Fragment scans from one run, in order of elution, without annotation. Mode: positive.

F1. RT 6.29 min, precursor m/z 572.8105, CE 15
110.072	71.5
129.101	95.6
129.105	58.4
158.090	66.3
167.119	71.6
295.139	46.3
333.215	50.9
488.779	67.3
490.432	76.3
497.225	47.3
509.900	46.0
527.242	57.2
538.463	100.0
572.817	45.4

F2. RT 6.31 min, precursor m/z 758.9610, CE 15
179.084	41.8
199.106	41.3
245.073	41.8
318.121	41.8
566.324	43.4
584.178	43.9
637.286	49.2
728.798	48.7
738.270	45.5
746.095	43.9
747.380	45.0
750.853	46.0
752.878	100.0
755.041	43.4

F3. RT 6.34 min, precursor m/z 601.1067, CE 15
110.073	100.0
120.081	60.3
155.085	73.0
213.121	59.7
237.132	91.3
385.153	63.5
470.891	59.5
480.682	61.9
523.801	58.0
535.815	62.7
544.278	65.9
545.248	88.2
560.260	58.0
594.258	58.1

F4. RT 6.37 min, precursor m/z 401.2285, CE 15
134.095	48.5
136.062	100.0
136.078	95.2
138.089	53.4
195.070	49.5
200.994	55.3
228.057	57.3
239.090	78.7
321.333	77.7
324.208	66.0
329.024	47.6
342.689	44.7
344.819	45.6
345.020	66.0

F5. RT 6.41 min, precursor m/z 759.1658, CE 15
141.102	94.4
283.135	100.0
316.114	75.4
673.363	70.9
683.781	70.1
694.328	73.9
694.711	65.5
694.748	81.6
708.382	65.9
713.849	70.1
729.984	69.4
731.351	66.3
751.341	81.6
752.887	66.3

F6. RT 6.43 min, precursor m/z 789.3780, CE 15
441.104	10.8
533.298	11.3
711.176	11.3
715.337	21.4
727.331	11.4
727.347	22.2
728.341	14.0
745.361	36.8
779.027	28.5
779.045	26.3
779.370	40.1
779.705	25.9
780.044	18.8
789.383	100.0

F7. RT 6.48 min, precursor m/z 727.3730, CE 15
141.103	54.0
169.096	47.5
183.149	22.1
297.153	44.5
298.163	21.8
357.212	21.7
593.989	24.9
655.339	47.7
655.350	76.3
655.678	64.2
655.692	100.0
656.012	77.9
656.349	50.5
727.366	26.0

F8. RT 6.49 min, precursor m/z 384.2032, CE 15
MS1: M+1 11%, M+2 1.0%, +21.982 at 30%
107.010	67.5
110.070	100.0
127.863	62.5
130.050	71.2
152.080	73.7
183.150	65.0
193.019	76.3
195.133	56.2
262.129	72.5
269.202	55.0
305.070	82.5
318.184	73.7
365.153	65.0
384.201	73.7

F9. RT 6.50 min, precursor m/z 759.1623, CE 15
169.098	54.2
268.089	45.4
283.138	49.1
316.111	50.2
361.173	41.7
508.204	46.8
643.270	52.9
644.760	45.8
683.306	46.8
708.381	100.0
710.127	49.1
720.627	44.0
753.770	52.0
754.364	45.8

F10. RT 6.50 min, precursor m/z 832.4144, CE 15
136.074	21.3
169.099	35.0
483.056	19.5
483.070	24.4
484.062	35.2
683.950	24.5
761.656	26.8
769.285	19.3
769.694	21.5
784.074	22.1
812.284	22.8
821.392	22.3
826.729	20.4
832.419	100.0

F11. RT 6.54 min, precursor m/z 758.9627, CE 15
129.102	93.4
141.102	67.6
245.072	77.7
283.138	58.8
637.714	64.2
651.975	66.2
654.283	62.2
687.340	87.2
708.378	61.5
708.875	90.5
715.723	66.9
734.805	73.6
752.700	100.0
757.344	86.7

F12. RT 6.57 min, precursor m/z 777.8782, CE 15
129.102	84.1
187.074	81.0
227.064	77.8
286.099	65.9
288.119	69.8
486.224	61.1
709.351	61.1
738.343	80.2
739.257	64.3
739.678	67.5
768.865	100.0
776.317	62.3
776.367	76.5
777.874	76.1

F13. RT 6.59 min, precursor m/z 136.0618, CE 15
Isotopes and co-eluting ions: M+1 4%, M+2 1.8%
119.033	100.0
136.059	100.0

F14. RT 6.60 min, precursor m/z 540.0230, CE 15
110.072	100.0
120.082	44.3
129.103	96.0
136.062	56.1
167.082	42.1
213.086	39.3
298.113	37.6
304.756	46.6
419.238	40.0
434.750	46.6
457.237	51.6
475.548	73.5
504.250	35.4
526.227	58.4

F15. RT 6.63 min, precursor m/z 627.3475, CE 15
110.070	9.9
525.806	17.1
526.314	18.1
566.291	8.3
583.321	9.1
596.326	8.5
596.819	12.7
597.332	11.5
605.323	9.1
605.338	29.2
605.831	18.5
605.846	21.7
610.316	8.5
627.347	100.0

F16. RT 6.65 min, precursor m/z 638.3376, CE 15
332.171	7.4
573.293	6.6
594.313	100.0
594.813	99.1
595.311	15.9
595.324	9.9
595.810	6.4
595.832	6.7
607.814	8.3
616.818	6.6
616.829	7.2
633.795	7.3
638.328	10.2
638.346	10.9

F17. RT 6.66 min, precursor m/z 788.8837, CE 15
129.101	20.8
136.063	28.6
348.066	16.8
349.069	18.6
349.079	16.0
439.101	18.1
441.104	13.7
779.038	37.7
779.364	100.0
779.693	41.4
779.719	20.9
780.032	36.9
780.361	16.8
788.879	58.4

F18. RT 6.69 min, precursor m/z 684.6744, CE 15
110.071	39.0
129.102	43.4
208.107	65.3
585.982	30.0
586.000	37.1
586.331	25.4
626.341	29.5
646.010	89.8
646.336	55.2
646.354	77.6
646.671	26.4
647.013	38.0
652.021	36.2
684.670	100.0

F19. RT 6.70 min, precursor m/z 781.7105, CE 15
129.103	9.0
693.950	15.1
733.314	8.7
746.612	13.5
762.376	9.6
764.644	10.8
765.338	9.9
766.352	9.3
772.028	10.6
775.307	8.9
775.708	9.0
776.045	10.6
776.391	16.1
781.710	100.0

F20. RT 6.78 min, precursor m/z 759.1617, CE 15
129.103	100.0
130.050	63.3
133.060	71.5
181.098	55.1
316.115	63.4
387.149	94.7
393.209	49.3
683.305	49.4
703.330	62.3
706.871	66.5
729.950	80.6
739.729	67.2
754.853	59.4
757.378	53.4

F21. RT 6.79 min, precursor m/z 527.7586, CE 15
110.075	59.1
169.136	50.8
183.009	86.3
211.040	46.9
234.079	53.9
240.133	61.1
312.049	100.0
346.035	63.5
460.177	44.1
476.189	49.1
476.228	44.3
477.198	55.7
505.746	71.2
514.260	53.9

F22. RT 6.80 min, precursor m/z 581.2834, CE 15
110.074	71.4
126.057	57.7
129.104	67.1
151.084	45.0
167.084	45.6
247.099	46.3
483.261	55.7
529.222	100.0
539.543	81.9
540.282	55.7
544.616	49.0
561.613	50.3
570.251	56.4
573.329	47.0

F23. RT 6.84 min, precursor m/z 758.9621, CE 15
129.103	32.0
199.070	45.0
227.066	100.0
283.138	32.3
316.115	49.0
631.286	28.4
686.794	36.5
709.623	31.8
711.497	35.4
732.208	29.5
751.854	28.7
754.169	30.1
757.308	29.3
757.376	38.5

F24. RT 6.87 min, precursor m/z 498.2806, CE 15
113.072	25.4
120.080	25.9
129.103	25.6
136.061	100.0
157.061	25.4
167.082	26.6
183.152	25.2
262.139	34.7
393.020	27.2
399.223	29.3
399.237	38.4
418.678	30.8
427.673	26.6
457.932	30.5

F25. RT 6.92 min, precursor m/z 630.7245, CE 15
129.104	100.0
209.091	55.7
455.262	48.7
484.285	49.3
509.557	48.7
570.501	59.6
606.910	51.8
618.118	46.7
619.586	46.2
625.052	47.2
627.117	68.9
627.807	50.8
627.932	60.7
630.718	56.5

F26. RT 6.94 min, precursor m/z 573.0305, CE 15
110.072	38.8
115.085	37.8
129.105	46.0
195.081	46.1
361.732	37.8
465.056	36.9
480.534	49.8
494.207	36.4
511.514	100.0
512.021	38.8
528.217	36.9
562.350	56.1
569.510	40.7
570.013	40.2

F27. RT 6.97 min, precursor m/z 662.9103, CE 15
129.101	100.0
129.106	22.8
293.098	19.6
566.193	22.6
592.296	21.0
634.509	19.6
639.122	21.0
653.773	29.2
655.736	47.8
658.279	28.4
658.844	20.1
658.944	20.9
659.547	25.6
661.329	19.4

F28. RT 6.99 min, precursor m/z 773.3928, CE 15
129.102	60.7
677.183	24.8
680.799	32.2
694.761	24.3
699.741	37.8
707.154	33.6
715.369	26.0
730.842	36.7
762.396	26.8
763.220	33.9
764.872	37.3
765.489	46.3
768.938	26.5
773.390	100.0

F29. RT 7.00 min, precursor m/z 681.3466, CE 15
129.103	100.0
136.080	44.9
581.296	45.8
626.827	41.6
631.121	30.6
638.289	30.3
642.537	28.2
655.350	27.0
658.758	29.4
668.662	33.6
675.145	27.3
676.997	31.5
679.064	35.1
681.354	90.4

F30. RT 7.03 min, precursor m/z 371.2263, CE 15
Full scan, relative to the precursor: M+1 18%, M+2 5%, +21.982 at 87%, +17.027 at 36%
101.009	75.0
112.089	64.7
120.081	82.4
133.085	70.6
177.110	83.8
195.150	100.0
203.152	67.6
238.102	66.2
252.824	69.1
253.825	89.7
308.665	95.6
319.984	64.7
339.060	76.5
348.926	82.4

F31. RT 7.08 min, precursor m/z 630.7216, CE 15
110.074	56.5
136.078	83.3
169.094	52.7
209.092	69.2
244.133	57.3
384.211	58.1
506.657	90.9
520.852	55.5
533.762	78.3
589.300	100.0
604.555	58.1
621.776	60.8
623.308	52.4
625.345	55.2

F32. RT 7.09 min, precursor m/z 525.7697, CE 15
101.071	48.6
120.081	53.7
129.102	100.0
138.056	50.3
181.098	51.4
241.999	60.4
248.137	59.0
438.230	49.3
446.263	72.9
450.224	69.4
463.204	51.4
508.620	56.9
516.260	72.2
523.811	54.9

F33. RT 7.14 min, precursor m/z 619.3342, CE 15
129.103	100.0
136.074	55.9
136.079	51.9
147.111	41.2
181.061	41.1
209.093	40.4
433.734	41.1
467.211	44.9
482.748	43.2
485.873	44.3
496.681	55.7
547.005	57.3
573.036	42.7
598.744	42.2

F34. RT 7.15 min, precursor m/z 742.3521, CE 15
110.072	28.8
129.102	48.3
199.108	30.1
231.123	33.9
238.119	37.5
284.141	43.7
661.657	61.9
661.986	29.3
680.335	53.5
680.624	28.0
702.618	27.4
730.228	55.4
738.361	26.7
742.349	100.0

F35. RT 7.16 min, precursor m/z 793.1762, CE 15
129.103	97.2
288.118	80.2
700.835	79.3
730.806	77.8
733.343	81.8
746.017	80.2
749.287	80.2
753.335	92.1
754.663	80.9
763.963	72.2
764.733	88.1
780.998	100.0
783.732	71.4
791.360	84.1

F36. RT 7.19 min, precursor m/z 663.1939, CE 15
110.072	30.2
129.103	100.0
136.076	30.8
195.078	20.8
199.109	24.6
579.261	21.1
607.154	21.1
609.293	36.3
622.640	23.8
651.366	22.4
655.737	22.6
658.832	45.2
659.334	20.7
659.548	27.9

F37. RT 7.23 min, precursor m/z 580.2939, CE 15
110.072	25.2
120.079	42.9
129.103	100.0
183.151	34.4
227.147	25.8
320.173	28.7
320.195	23.6
438.233	30.3
483.189	25.5
494.736	38.2
513.282	32.8
522.270	36.3
548.207	22.9
577.305	24.5

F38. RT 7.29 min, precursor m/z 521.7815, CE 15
101.109	56.5
110.070	52.4
120.078	77.7
124.114	41.4
127.086	38.3
129.103	100.0
136.062	43.8
229.119	40.1
279.045	42.6
296.764	38.9
314.040	72.4
427.187	48.7
436.060	46.2
451.756	63.2

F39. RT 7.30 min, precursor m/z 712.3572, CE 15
155.081	37.6
183.149	43.6
197.088	29.8
268.124	54.3
635.773	29.4
677.325	37.0
681.596	38.9
688.312	35.4
696.088	29.8
701.217	45.2
702.687	44.2
706.311	29.1
707.352	33.4
712.353	100.0

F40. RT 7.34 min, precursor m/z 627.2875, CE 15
129.103	57.7
167.078	25.0
186.122	23.3
367.208	23.1
515.780	41.5
518.264	26.2
564.297	29.4
573.776	21.2
595.752	28.1
615.551	21.6
618.536	38.8
618.557	26.7
621.622	20.8
627.292	100.0

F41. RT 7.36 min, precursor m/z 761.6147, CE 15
129.102	76.1
159.075	67.9
458.691	83.6
623.090	87.3
651.305	78.4
705.210	99.3
716.331	73.8
725.241	79.1
726.624	81.4
732.509	74.6
733.323	70.1
750.019	62.1
751.148	100.0
753.273	65.7

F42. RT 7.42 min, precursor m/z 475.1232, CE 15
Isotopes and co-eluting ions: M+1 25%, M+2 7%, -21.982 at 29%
110.072	7.1
129.105	5.9
194.040	9.6
194.046	9.6
201.066	6.5
212.052	5.3
221.050	5.4
247.047	5.9
297.050	6.8
304.072	49.9
315.061	10.4
338.093	4.8
398.736	6.0
475.124	100.0

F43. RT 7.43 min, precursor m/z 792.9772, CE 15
119.051	43.6
528.319	50.9
642.292	42.3
696.760	42.3
704.593	46.3
730.194	51.8
750.242	56.4
755.583	45.5
776.096	45.0
776.146	60.5
784.368	44.6
785.767	45.9
789.782	100.0
791.370	99.7

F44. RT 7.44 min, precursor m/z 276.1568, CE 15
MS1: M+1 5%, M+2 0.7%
115.053	5.3
128.061	8.5
133.019	3.6
146.098	3.2
153.071	4.8
170.027	3.9
171.036	16.3
173.048	7.8
173.053	9.9
183.038	11.1
201.046	100.0
202.051	8.1
219.057	3.7
263.070	3.7

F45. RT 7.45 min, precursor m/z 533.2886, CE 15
120.082	31.2
129.105	30.2
136.075	20.3
151.089	23.9
201.036	20.1
230.059	48.2
256.036	100.0
312.789	27.4
320.041	31.5
388.044	52.5
435.187	23.1
469.226	29.0
491.093	56.1
511.281	25.1

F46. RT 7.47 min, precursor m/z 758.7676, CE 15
102.055	45.0
129.065	25.7
129.102	62.9
133.060	34.1
159.078	33.7
189.085	23.0
227.067	75.7
240.133	30.4
316.111	100.0
387.145	32.6
700.332	24.5
722.077	29.0
725.694	25.9
748.757	23.8

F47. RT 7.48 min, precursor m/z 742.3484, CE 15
110.073	84.6
129.104	88.2
195.107	73.4
607.964	65.7
657.278	65.1
665.327	100.0
669.918	70.6
685.350	76.9
695.314	65.1
701.076	66.4
702.324	66.5
716.093	89.5
717.355	65.7
742.344	73.2

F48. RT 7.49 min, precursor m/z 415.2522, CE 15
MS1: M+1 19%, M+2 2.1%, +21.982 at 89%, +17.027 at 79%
102.090	13.6
112.090	6.5
115.037	4.0
123.117	11.4
145.049	47.0
202.102	21.5
202.108	100.0
203.111	9.2
216.122	5.3
228.121	6.2
242.012	4.6
255.067	4.2
342.158	4.6
371.892	4.2

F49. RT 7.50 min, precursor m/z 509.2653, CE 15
110.071	89.4
120.082	71.4
129.102	100.0
136.077	62.9
186.124	30.0
190.097	31.7
206.081	32.6
245.099	36.6
267.071	29.1
306.841	41.0
378.167	29.1
483.374	33.9
501.769	38.1
502.948	39.6

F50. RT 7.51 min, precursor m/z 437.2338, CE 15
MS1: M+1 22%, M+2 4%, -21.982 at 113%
110.071	1.6
120.081	1.2
120.086	1.3
141.102	1.2
197.129	1.1
198.065	1.7
198.101	1.1
219.079	0.9
308.027	1.2
340.145	1.2
421.084	1.2
421.096	0.9
426.424	1.4
437.234	100.0

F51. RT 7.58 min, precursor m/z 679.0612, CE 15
129.102	100.0
185.090	13.3
213.088	21.4
226.119	26.8
240.134	19.6
585.248	12.8
652.538	14.4
655.553	12.5
655.741	43.8
655.944	57.6
656.136	24.8
656.342	20.2
661.338	15.1
679.063	13.6

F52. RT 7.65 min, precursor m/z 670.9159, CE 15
120.082	19.5
129.069	20.7
129.102	95.9
185.091	21.0
226.121	32.6
240.132	34.5
633.335	24.7
651.944	30.6
655.550	19.5
655.943	100.0
656.138	24.1
656.152	18.6
661.736	18.6
662.300	23.0

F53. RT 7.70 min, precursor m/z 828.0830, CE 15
129.103	15.7
226.118	16.9
749.971	9.8
773.882	11.0
787.416	11.5
798.149	22.9
810.238	19.7
817.401	10.2
817.726	9.9
823.667	9.8
823.840	10.1
824.909	19.7
825.228	13.0
828.080	100.0

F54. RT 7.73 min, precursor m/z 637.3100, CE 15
110.068	34.8
129.102	100.0
134.065	33.2
226.118	45.0
253.095	32.8
419.720	31.4
502.287	31.7
524.608	32.8
573.637	28.5
586.352	32.8
626.318	39.1
630.326	49.7
634.067	29.2
637.314	93.7

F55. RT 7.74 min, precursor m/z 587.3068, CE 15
110.072	66.7
120.081	34.9
129.065	37.9
129.101	100.0
136.077	45.8
195.076	38.8
235.120	34.0
240.133	65.9
386.166	56.2
473.183	36.6
505.934	38.4
558.019	50.6
564.645	38.8
572.283	38.4

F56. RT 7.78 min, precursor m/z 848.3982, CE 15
129.101	32.0
226.115	21.6
757.047	15.4
757.064	20.7
757.373	28.3
757.391	20.1
757.727	23.3
805.920	16.6
824.406	16.4
844.449	17.6
844.681	68.6
844.750	17.0
845.181	17.0
848.403	100.0

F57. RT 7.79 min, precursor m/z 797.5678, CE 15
129.102	100.0
433.206	68.5
781.212	25.1
783.247	30.6
783.559	31.5
783.905	24.7
784.051	31.6
785.803	25.0
788.384	33.6
788.898	44.3
789.060	66.7
789.077	35.4
794.740	29.9
797.576	35.1

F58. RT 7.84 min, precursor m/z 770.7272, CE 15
129.102	30.0
213.086	3.6
226.119	7.4
240.133	3.0
658.830	3.3
764.888	3.5
767.388	2.9
767.567	5.4
767.734	5.1
767.877	6.5
767.893	3.4
768.053	6.7
768.221	4.6
770.728	100.0

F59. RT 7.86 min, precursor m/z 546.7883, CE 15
120.081	100.0
130.051	81.8
136.076	69.7
183.114	49.7
197.130	50.9
218.075	45.5
225.170	60.0
263.062	47.9
296.061	40.6
306.058	38.3
372.192	39.4
463.255	69.1
469.265	61.2
520.279	51.5

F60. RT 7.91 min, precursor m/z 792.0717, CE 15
129.103	27.7
213.086	9.1
226.118	12.8
240.135	8.1
713.863	6.8
723.865	6.7
741.624	7.9
767.770	7.1
773.902	7.8
789.394	9.9
789.407	10.7
789.854	6.9
790.554	10.7
792.070	100.0

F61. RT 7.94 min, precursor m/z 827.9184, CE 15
129.100	23.9
653.843	24.6
654.336	24.5
769.359	26.5
769.628	22.8
775.206	23.4
778.350	22.2
792.984	22.4
798.395	29.4
803.717	23.4
808.998	25.7
815.258	27.3
827.908	100.0
827.928	65.8

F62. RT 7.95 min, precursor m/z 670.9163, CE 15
129.105	59.9
171.077	61.9
226.120	76.3
240.097	79.3
314.130	56.7
468.238	58.7
603.286	81.9
613.256	58.7
626.654	58.1
632.772	55.9
649.476	76.1
655.743	56.5
661.350	57.6
662.200	100.0

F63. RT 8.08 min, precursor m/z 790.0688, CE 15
129.106	53.6
199.069	73.7
226.115	54.6
625.621	61.5
686.067	59.0
725.355	60.3
732.639	71.8
738.118	62.8
748.825	58.4
759.007	100.0
764.336	69.2
775.983	74.4
778.495	52.6
780.849	70.5

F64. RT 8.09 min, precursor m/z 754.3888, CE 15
129.102	62.4
524.644	52.3
582.783	52.3
632.329	93.3
661.285	61.8
695.953	59.5
709.867	54.1
720.978	50.5
729.794	51.7
736.917	51.1
744.827	50.5
750.106	53.5
750.645	64.2
754.379	100.0

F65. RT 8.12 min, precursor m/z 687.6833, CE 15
110.072	25.5
129.102	51.6
136.074	23.3
140.081	30.9
155.046	22.3
226.121	28.2
255.147	27.6
517.307	24.1
642.269	33.5
650.348	24.1
668.604	26.5
681.340	41.2
682.374	24.1
687.680	100.0

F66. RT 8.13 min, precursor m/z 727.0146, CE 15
129.102	58.8
136.063	50.0
344.108	75.0
351.131	49.0
415.143	53.8
636.316	56.3
648.284	57.6
682.560	60.2
682.916	98.5
684.326	52.0
710.317	64.8
710.444	47.5
722.605	56.1
725.361	100.0

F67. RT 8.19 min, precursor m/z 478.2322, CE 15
120.084	21.7
129.064	12.6
129.102	100.0
130.106	17.0
139.087	14.4
173.092	20.6
181.095	21.8
209.093	15.9
226.116	16.4
323.171	12.5
397.262	13.8
399.906	12.6
432.738	13.1
478.237	12.7

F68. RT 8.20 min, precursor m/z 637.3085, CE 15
110.072	39.1
129.102	35.4
169.095	32.6
171.076	23.8
185.092	25.0
199.073	22.3
226.120	26.0
234.145	21.1
414.659	25.8
555.944	22.1
572.267	25.0
623.946	32.0
625.044	21.3
637.308	100.0

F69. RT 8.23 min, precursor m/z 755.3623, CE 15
129.102	72.4
136.076	33.4
198.085	36.8
270.112	32.7
316.113	57.2
387.150	40.9
484.175	36.1
687.326	33.4
709.310	40.6
714.824	34.5
727.874	36.8
730.165	35.3
733.635	38.7
755.353	100.0

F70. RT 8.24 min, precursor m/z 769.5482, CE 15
127.052	60.7
129.102	85.0
159.093	54.0
640.669	52.1
643.497	62.0
701.273	54.0
721.337	55.8
726.586	100.0
739.353	74.9
744.964	57.7
747.620	68.7
755.742	70.0
758.006	60.1
767.337	61.4

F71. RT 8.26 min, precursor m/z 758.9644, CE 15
112.040	65.2
129.103	62.1
144.065	61.4
187.073	82.0
226.155	52.1
227.067	100.0
288.116	50.0
316.113	75.7
387.149	71.9
653.525	55.4
683.202	64.4
701.107	51.7
756.719	67.0
757.352	66.0

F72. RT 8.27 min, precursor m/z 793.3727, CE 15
129.103	37.4
167.080	47.6
268.093	37.1
316.112	98.8
573.054	37.1
586.787	37.9
615.969	38.3
719.970	39.0
728.620	39.4
742.353	43.7
755.731	37.5
777.866	39.2
788.124	39.8
793.364	100.0

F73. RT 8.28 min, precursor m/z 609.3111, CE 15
102.057	52.6
110.071	59.3
129.099	58.6
129.103	60.5
136.076	57.3
185.093	82.6
213.090	70.0
534.806	53.3
535.799	60.6
565.553	54.6
580.276	91.9
585.660	89.9
604.318	68.6
609.309	100.0

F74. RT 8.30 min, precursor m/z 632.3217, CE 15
110.073	43.0
112.088	43.5
129.102	100.0
130.049	58.0
136.076	80.5
159.077	60.5
442.187	49.0
452.265	47.5
497.503	51.5
532.725	43.7
533.128	48.5
581.896	62.0
610.089	51.0
612.010	62.0

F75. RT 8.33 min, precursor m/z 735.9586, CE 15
102.055	58.0
120.082	72.1
171.113	60.2
187.106	76.2
569.786	58.5
621.920	60.8
669.095	65.4
675.449	79.0
695.215	62.5
711.455	63.7
719.560	100.0
722.295	79.6
725.924	84.7
734.351	58.7

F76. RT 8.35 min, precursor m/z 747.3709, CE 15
129.103	100.0
341.181	82.5
572.280	62.9
609.828	53.0
634.340	60.5
656.897	72.1
683.359	59.0
708.348	80.4
723.308	57.4
728.233	55.7
741.052	51.9
741.701	58.5
743.708	63.4
747.372	73.5

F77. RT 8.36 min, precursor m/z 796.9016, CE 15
505.272	11.6
506.283	13.0
653.309	11.7
719.226	12.4
761.787	12.6
762.360	13.2
768.038	11.7
773.102	11.6
778.387	14.8
788.381	12.2
790.357	12.5
792.837	10.7
793.366	12.1
796.901	100.0

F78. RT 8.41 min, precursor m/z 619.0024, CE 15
110.069	10.1
112.088	10.6
114.056	10.3
120.080	11.4
183.108	9.2
513.088	15.8
569.974	9.2
581.315	20.0
595.906	10.7
605.360	9.6
612.998	20.5
613.860	10.1
618.995	60.5
619.006	100.0

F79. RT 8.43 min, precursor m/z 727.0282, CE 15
114.055	78.4
231.061	58.9
415.140	45.3
415.151	85.7
416.148	43.4
543.204	100.0
620.846	75.6
653.056	43.1
677.838	48.8
703.122	41.6
713.995	41.8
721.676	69.8
723.505	45.6
724.515	48.1

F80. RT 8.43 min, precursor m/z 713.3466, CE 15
129.104	84.0
137.075	63.7
155.082	80.8
199.108	100.0
227.102	92.9
269.123	55.1
568.781	57.2
570.773	82.9
651.993	99.7
652.320	59.9
652.336	75.7
668.372	78.1
682.790	60.4
703.067	66.3

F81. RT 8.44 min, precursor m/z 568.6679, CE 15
110.074	43.8
120.082	100.0
136.077	65.7
165.139	49.3
172.043	49.3
172.060	43.8
213.084	50.6
213.092	56.9
226.156	47.5
323.135	43.2
482.242	68.9
497.709	46.9
534.667	70.6
561.976	63.3

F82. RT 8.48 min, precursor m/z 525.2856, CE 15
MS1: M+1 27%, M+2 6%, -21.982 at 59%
525.286	100.0

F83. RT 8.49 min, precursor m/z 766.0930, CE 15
141.103	23.6
596.339	22.9
641.638	30.0
714.351	23.6
721.517	24.0
722.321	18.8
723.062	17.7
726.937	30.8
738.917	40.9
739.429	18.0
743.643	35.6
751.337	25.4
766.086	100.0
766.104	55.1

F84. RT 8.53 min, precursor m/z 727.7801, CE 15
129.104	100.0
183.149	66.6
407.742	65.7
458.263	61.9
472.211	60.0
583.795	65.7
646.075	65.0
691.052	74.4
696.669	61.2
697.456	58.1
704.188	67.5
708.416	58.8
719.404	61.2
727.790	75.4

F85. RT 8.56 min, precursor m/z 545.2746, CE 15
110.071	64.6
120.079	71.4
130.052	67.4
136.078	88.0
153.059	40.4
155.046	40.1
235.123	41.9
282.214	42.4
332.197	43.7
356.663	49.4
381.160	50.8
452.895	53.2
496.262	100.0
510.710	49.4

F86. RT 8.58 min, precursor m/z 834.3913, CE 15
110.071	85.1
129.102	65.7
285.134	48.4
314.663	52.0
426.234	51.5
636.792	47.0
715.980	100.0
731.363	47.5
751.520	63.7
762.326	82.9
770.079	45.5
776.084	52.0
795.685	75.3
812.636	55.1

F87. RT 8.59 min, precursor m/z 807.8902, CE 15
120.081	100.0
177.069	70.6
181.096	76.9
183.150	80.8
461.083	97.3
462.077	65.9
475.266	65.1
484.415	79.2
656.309	70.6
656.600	87.9
735.360	78.5
750.057	71.4
792.320	89.1
799.860	78.4

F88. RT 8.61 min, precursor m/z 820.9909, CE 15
110.070	64.4
155.084	57.5
185.094	72.4
256.129	80.9
327.163	90.3
492.011	89.2
766.385	59.6
780.582	84.6
784.373	55.5
798.378	71.2
807.215	57.5
809.221	100.0
811.438	53.8
819.402	67.3

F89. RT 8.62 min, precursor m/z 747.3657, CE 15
243.094	25.8
244.129	82.8
341.179	36.4
581.105	24.6
588.293	24.8
662.319	24.3
678.667	25.8
704.163	25.5
705.338	26.8
706.454	23.6
711.214	25.8
712.309	51.3
736.301	26.3
747.368	100.0

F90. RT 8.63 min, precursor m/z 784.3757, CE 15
129.102	26.3
343.196	39.8
348.076	35.9
439.103	43.7
665.359	26.3
672.946	25.6
702.070	38.5
730.675	24.8
747.370	34.5
761.326	24.6
761.366	31.6
768.664	24.4
771.262	29.4
784.384	100.0

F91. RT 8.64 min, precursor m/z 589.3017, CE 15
110.073	93.2
129.102	75.6
130.065	71.9
140.085	65.1
167.082	94.9
433.182	69.9
503.578	100.0
521.282	90.8
522.227	80.6
526.266	69.9
536.734	87.4
561.312	79.6
562.294	88.4
585.256	68.9

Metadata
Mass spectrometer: Waters SYNAPT G2-S
